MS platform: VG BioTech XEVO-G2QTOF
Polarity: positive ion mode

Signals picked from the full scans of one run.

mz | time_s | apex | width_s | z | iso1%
115.086 | 693 | 2.8e2 | 1 | - | -
287.174 | 693 | 3.6e2 | 1 | - | -
182.195 | 693 | 3.2e2 | 1 | - | -
231.103 | 693 | 5.9e2 | 1 | - | -
229.141 | 694 | 4.2e2 | 2 | - | -
547.367 | 694 | 3.2e2 | 0 | - | -
217.104 | 694 | 3.9e2 | 3 | - | -
158.097 | 694 | 3.4e2 | 2 | - | -
327.194 | 694 | 3.3e2 | 1 | - | -
234.020 | 694 | 2.9e2 | 1 | - | -
606.276 | 694 | 3.9e2 | 1 | - | -
415.287 | 694 | 3.7e2 | 1 | - | -
122.927 | 695 | 3.3e2 | 1 | - | -
249.204 | 695 | 3.2e2 | 1 | - | -
391.280 | 695 | 2.9e2 | 1 | - | -
415.281 | 695 | 2.7e2 | 1 | - | -
368.303 | 695 | 3.2e2 | 2 | - | -
310.312 | 695 | 5.5e2 | 1 | - | -
234.017 | 695 | 3.3e2 | 1 | - | -
173.077 | 695 | 2.9e2 | 1 | - | -
112.087 | 695 | 5.4e2 | 1 | - | -
207.159 | 695 | 2.6e2 | 1 | - | -
285.301 | 696 | 3.8e2 | 1 | - | -
251.185 | 696 | 3.8e2 | 1 | - | -
171.149 | 696 | 5.1e2 | 3 | - | -
170.097 | 696 | 3.9e2 | 5 | - | -
375.220 | 696 | 5.8e2 | 2 | - | -
422.301 | 696 | 3.4e2 | 2 | - | -
289.143 | 697 | 5.7e2 | 1 | - | -
608.303 | 697 | 4.5e2 | 1 | - | -
608.283 | 697 | 3.7e2 | 1 | - | -
104.106 | 697 | 4.0e2 | 2 | - | -
449.200 | 697 | 3.9e2 | 2 | 1 | 36
122.924 | 697 | 3.8e2 | 2 | - | -
215.126 | 697 | 5.7e2 | 3 | - | -
174.128 | 697 | 5.5e2 | 7 | - | -
251.183 | 697 | 3.2e2 | 1 | - | -
102.127 | 697 | 3.4e2 | 1 | - | -
368.298 | 697 | 3.2e2 | 2 | - | -
503.333 | 697 | 3.5e2 | 1 | - | -
449.194 | 698 | 3.8e2 | 1 | - | -
338.340 | 698 | 3.2e2 | 1 | - | -
139.916 | 698 | 2.8e2 | 1 | - | -
170.096 | 698 | 3.9e2 | 5 | - | -
215.128 | 698 | 6.5e2 | 2 | - | -
289.141 | 698 | 5.0e2 | 1 | - | -
422.301 | 698 | 2.8e2 | 1 | - | -
233.074 | 698 | 2.6e2 | 1 | - | -
249.207 | 698 | 4.4e2 | 2 | - | -
130.159 | 699 | 3.1e2 | 1 | - | -
231.099 | 699 | 5.3e2 | 8 | - | -
229.138 | 699 | 5.1e2 | 1 | - | -
173.078 | 699 | 3.3e2 | 1 | - | -
273.178 | 699 | 3.2e2 | 1 | - | -
229.141 | 699 | 5.7e2 | 6 | - | -
104.108 | 699 | 3.2e2 | 1 | - | -
289.144 | 700 | 5.2e2 | 2 | - | -
591.389 | 700 | 3.1e2 | 1 | - | -
368.299 | 700 | 4.3e2 | 1 | - | -
280.246 | 700 | 2.7e2 | 1 | - | -
234.020 | 700 | 4.7e2 | 2 | - | -
233.079 | 700 | 5.1e2 | 1 | - | -
217.102 | 700 | 2.8e2 | 1 | - | -
607.285 | 700 | 4.0e2 | 1 | - | -
271.975 | 700 | 3.0e2 | 1 | - | -
422.328 | 700 | 2.7e2 | 1 | - | -
122.923 | 701 | 2.8e2 | 1 | - | -
422.338 | 701 | 2.9e2 | 1 | - | -
196.065 | 701 | 4.3e2 | 1 | - | -
819.504 | 701 | 4.0e2 | 1 | - | -
820.511 | 701 | 3.4e2 | 0 | - | -
251.186 | 701 | 3.2e2 | 1 | - | -
289.140 | 701 | 4.0e2 | 1 | - | -
607.292 | 701 | 3.5e2 | 1 | - | -
261.145 | 701 | 3.2e2 | 1 | - | -
146.984 | 701 | 4.3e2 | 1 | - | -
215.131 | 701 | 4.0e2 | 1 | - | -
415.277 | 701 | 3.8e2 | 2 | - | -
804.542 | 701 | 4.9e2 | 2 | - | -
261.150 | 701 | 3.6e2 | 2 | - | -
803.538 | 702 | 5.6e2 | 1 | - | -
432.240 | 702 | 4.3e2 | 2 | - | -
273.173 | 702 | 3.8e2 | 1 | - | -
422.327 | 702 | 5.3e2 | 2 | - | -
158.095 | 702 | 2.9e2 | 1 | - | -
804.551 | 702 | 4.8e2 | 1 | - | -
459.308 | 702 | 3.3e2 | 2 | - | -
436.347 | 702 | 2.7e2 | 1 | - | -
170.098 | 702 | 4.1e2 | 1 | - | -
102.130 | 702 | 3.1e2 | 0 | - | -
174.128 | 702 | 6.4e2 | 4 | - | -
803.549 | 702 | 5.5e2 | 3 | - | -
249.207 | 702 | 3.3e2 | 4 | - | -
422.317 | 702 | 2.7e2 | 1 | - | -
174.125 | 703 | 3.9e2 | 1 | - | -
229.142 | 703 | 3.8e2 | 2 | - | -
231.100 | 703 | 4.9e2 | 1 | - | -
819.510 | 703 | 3.7e2 | 1 | - | -
122.925 | 703 | 2.8e2 | 3 | - | -
215.124 | 703 | 4.6e2 | 1 | - | -
233.083 | 703 | 4.3e2 | 1 | - | -
368.295 | 703 | 3.8e2 | 1 | - | -
231.096 | 703 | 3.0e2 | 2 | - | -
591.388 | 703 | 2.8e2 | 3 | - | -
279.161 | 704 | 5.5e2 | 1 | - | -
102.127 | 704 | 2.9e2 | 5 | - | -
354.285 | 704 | 2.7e2 | 1 | - | -
783.573 | 704 | 3.3e2 | 1 | 1 | 40
422.309 | 704 | 2.8e2 | 3 | - | -
215.127 | 704 | 5.7e2 | 4 | - | -
259.190 | 704 | 3.6e2 | 1 | - | -
173.078 | 704 | 2.7e2 | 1 | - | -
402.358 | 704 | 6.5e2 | 1 | 1 | 24
217.104 | 704 | 3.2e2 | 2 | - | -
338.343 | 704 | 2.6e2 | 1 | - | -
368.300 | 704 | 3.8e2 | 3 | - | -
187.128 | 704 | 2.7e2 | 4 | - | -
414.266 | 705 | 3.9e2 | 1 | - | -
171.149 | 705 | 5.2e2 | 3 | - | -
402.362 | 705 | 4.2e2 | 2 | - | -
411.280 | 705 | 3.2e2 | 1 | - | -
271.192 | 705 | 6.5e2 | 1 | - | -
139.915 | 705 | 3.2e2 | 1 | - | -
146.979 | 706 | 4.4e2 | 1 | - | -
196.062 | 706 | 3.5e2 | 1 | - | -
392.283 | 706 | 3.4e2 | 2 | - | -
233.082 | 706 | 4.5e2 | 3 | - | -
368.305 | 706 | 4.1e2 | 2 | - | -
234.017 | 706 | 5.0e2 | 2 | - | -
231.098 | 706 | 4.4e2 | 1 | - | -
229.141 | 707 | 4.9e2 | 2 | - | -
271.975 | 707 | 3.2e2 | 3 | - | -
371.311 | 707 | 5.8e2 | 1 | - | -
288.165 | 707 | 3.1e2 | 1 | - | -
171.147 | 707 | 5.8e2 | 2 | - | -
338.342 | 707 | 3.5e2 | 1 | - | -
158.098 | 707 | 2.6e2 | 3 | - | -
410.273 | 707 | 5.1e2 | 2 | 1 | 31
393.297 | 708 | 6.0e2 | 2 | - | -
130.158 | 708 | 2.7e2 | 4 | - | -
187.126 | 708 | 3.6e2 | 1 | - | -
199.179 | 708 | 3.0e2 | 1 | - | -
375.214 | 708 | 6.4e2 | 1 | - | -
217.106 | 708 | 4.6e2 | 1 | - | -
233.077 | 708 | 4.5e2 | 1 | - | -
170.098 | 708 | 4.2e2 | 1 | - | -
207.159 | 708 | 4.2e2 | 1 | - | -
391.284 | 708 | 6.1e2 | 1 | - | -
430.240 | 708 | 3.0e2 | 0 | - | -
215.126 | 708 | 5.5e2 | 2 | - | -
104.107 | 708 | 3.7e2 | 1 | - | -
410.285 | 708 | 3.1e2 | 1 | - | -
338.340 | 708 | 2.6e2 | 1 | - | -
182.191 | 709 | 5.6e2 | 1 | - | -
231.099 | 709 | 3.6e2 | 2 | - | -
430.248 | 709 | 4.3e2 | 1 | - | -
503.336 | 709 | 2.7e2 | 1 | - | -
233.081 | 709 | 5.2e2 | 1 | - | -
273.172 | 709 | 5.0e2 | 1 | - | -
413.269 | 709 | 2.7e2 | 2 | - | -
368.301 | 709 | 5.1e2 | 1 | - | -
215.120 | 709 | 3.7e2 | 1 | - | -
327.195 | 709 | 3.6e2 | 1 | - | -
130.159 | 709 | 2.6e2 | 1 | - | -
415.285 | 709 | 3.4e2 | 1 | - | -
368.293 | 709 | 3.0e2 | 1 | - | -
229.141 | 709 | 5.4e2 | 5 | - | -
170.095 | 709 | 4.2e2 | 2 | - | -
430.246 | 709 | 2.8e2 | 2 | - | -
289.140 | 710 | 3.8e2 | 2 | - | -
158.095 | 710 | 3.3e2 | 3 | - | -
196.067 | 710 | 3.2e2 | 1 | - | -
422.305 | 710 | 3.2e2 | 1 | - | -
174.129 | 710 | 4.0e2 | 1 | - | -
375.214 | 710 | 6.5e2 | 4 | - | -
217.102 | 710 | 3.9e2 | 1 | - | -
196.066 | 711 | 3.1e2 | 0 | - | -
271.975 | 711 | 2.9e2 | 3 | - | -
233.079 | 711 | 5.6e2 | 3 | - | -
170.099 | 711 | 4.5e2 | 1 | - | -
409.279 | 711 | 3.2e2 | 1 | - | -
215.127 | 711 | 6.0e2 | 1 | - | -
170.097 | 711 | 5.1e2 | 1 | - | -
409.271 | 712 | 3.3e2 | 1 | - | -
174.128 | 712 | 6.2e2 | 2 | - | -
187.127 | 712 | 3.0e2 | 0 | - | -
139.913 | 712 | 3.4e2 | 1 | - | -
415.283 | 712 | 2.9e2 | 1 | - | -
182.193 | 712 | 3.8e2 | 1 | - | -
391.284 | 712 | 3.8e2 | 1 | 1 | 43
359.240 | 712 | 3.2e2 | 1 | - | -
289.142 | 712 | 4.8e2 | 1 | - | -
245.118 | 712 | 5.1e2 | 1 | 1 | 19
231.104 | 713 | 3.2e2 | 1 | - | -
234.018 | 713 | 5.1e2 | 4 | - | -
215.127 | 713 | 6.6e2 | 1 | - | -
102.127 | 713 | 3.7e2 | 2 | - | -
139.916 | 713 | 3.3e2 | 2 | - | -
149.023 | 713 | 3.2e2 | 1 | - | -
354.286 | 713 | 2.7e2 | 1 | - | -
